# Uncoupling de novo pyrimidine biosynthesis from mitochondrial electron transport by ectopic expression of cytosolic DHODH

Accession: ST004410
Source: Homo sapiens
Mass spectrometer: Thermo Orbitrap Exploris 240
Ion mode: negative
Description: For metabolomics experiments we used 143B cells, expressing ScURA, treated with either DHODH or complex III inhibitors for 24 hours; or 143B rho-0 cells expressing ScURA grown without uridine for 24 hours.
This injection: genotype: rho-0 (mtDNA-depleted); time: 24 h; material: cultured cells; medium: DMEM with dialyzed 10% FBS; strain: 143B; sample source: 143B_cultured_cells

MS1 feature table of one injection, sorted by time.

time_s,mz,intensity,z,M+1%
859,770.723,3.2e5,-,-
859,817.720,2.4e5,-,-
860,585.796,9.4e5,-,-
860,638.778,7.5e5,-,-
860,691.760,5.7e5,-,-
860,658.774,5.4e5,-,-
860,837.376,2.4e5,-,-
861,842.046,5.9e5,-,-
861,797.724,5.0e5,-,-
861,870.702,2.1e5,-,-
861,643.448,1.9e5,-,-
862,60.988,4.9e5,-,-
862,714.091,4.8e5,-,-
862,764.738,4.0e5,-,-
862,627.786,3.0e5,-,-
862,665.439,3.0e5,-,-
862,60.986,5.3e5,-,-
862,700.760,3.9e5,-,-
862,877.367,2.8e5,-,-
862,61.004,1.9e5,-,-
863,678.770,3.3e5,-,-
864,820.056,4.4e5,-,-
864,74.025,2.4e5,-,-
865,680.769,3.5e5,-,-
866,78.959,2.9e5,-,-
867,340.881,9.2e5,-,-
867,873.377,7.5e5,-,-
867,803.403,4.1e5,-,-
868,373.867,1.1e6,-,-
868,246.898,3.1e5,-,-
868,167.961,3.1e5,-,-
869,560.316,1.0e6,-,-
869,320.885,5.6e5,-,-
869,287.899,4.3e5,-,-
869,124.972,3.8e5,-,-
869,579.824,3.7e5,-,-
870,163.963,9.1e5,-,-
870,470.841,8.8e5,-,-
870,732.426,6.1e5,-,-
870,789.738,6.1e5,-,-
870,648.117,4.3e5,-,-
870,286.890,3.8e5,-,-
870,100.217,3.2e5,-,-
871,426.849,1.1e6,-,-
871,825.728,1.1e6,1,48
871,547.828,9.2e5,-,-
871,270.929,7.5e5,-,-
871,864.718,5.7e5,-,-
871,780.762,5.5e5,-,-
871,228.938,4.8e5,-,-
871,83.724,3.4e5,-,-
871,315.401,3.3e5,-,-
871,420.863,3.3e5,-,-
871,124.002,3.0e5,-,-
872,269.928,8.5e5,-,-
872,772.244,8.5e5,2,57
872,430.848,7.8e5,-,-
872,771.402,7.0e5,-,-
872,813.734,6.3e5,-,-
872,767.749,5.3e5,-,-
872,769.769,4.9e5,-,-
872,803.069,4.6e5,-,-
872,860.380,4.2e5,-,-
872,312.908,3.8e5,-,-
872,257.240,3.5e5,-,-
872,82.975,3.2e5,-,-
872,526.840,2.8e5,-,-
872,845.392,2.3e5,-,-
873,295.405,9.7e5,-,-
873,183.984,7.1e5,-,-
873,354.892,6.6e5,-,-
873,897.703,6.2e5,-,-
873,866.716,5.8e5,-,-
873,521.822,5.1e5,-,-
873,256.927,4.8e5,-,-
873,825.226,4.4e5,-,-
873,79.863,3.9e5,-,-
873,719.095,3.9e5,-,-
873,790.072,3.3e5,-,-
873,62.202,3.1e5,-,-
873,739.428,2.7e5,-,-
874,580.312,1.1e6,2,53
874,760.752,1.1e6,-,-
874,758.753,1.0e6,-,-
874,739.258,9.4e5,2,85
874,387.878,7.0e5,-,-
874,684.108,6.8e5,-,-
874,454.351,6.0e5,-,-
874,658.774,5.9e5,-,-
874,60.759,5.4e5,-,-
874,782.076,3.6e5,-,-
874,352.861,3.3e5,-,-
874,91.637,3.2e5,-,-
874,64.424,2.3e5,-,-
875,68.089,1.1e6,-,-
875,802.739,1.0e6,-,-
875,228.926,9.2e5,-,-
875,536.813,7.9e5,-,-
875,643.796,7.5e5,-,-
875,749.761,7.5e5,-,-
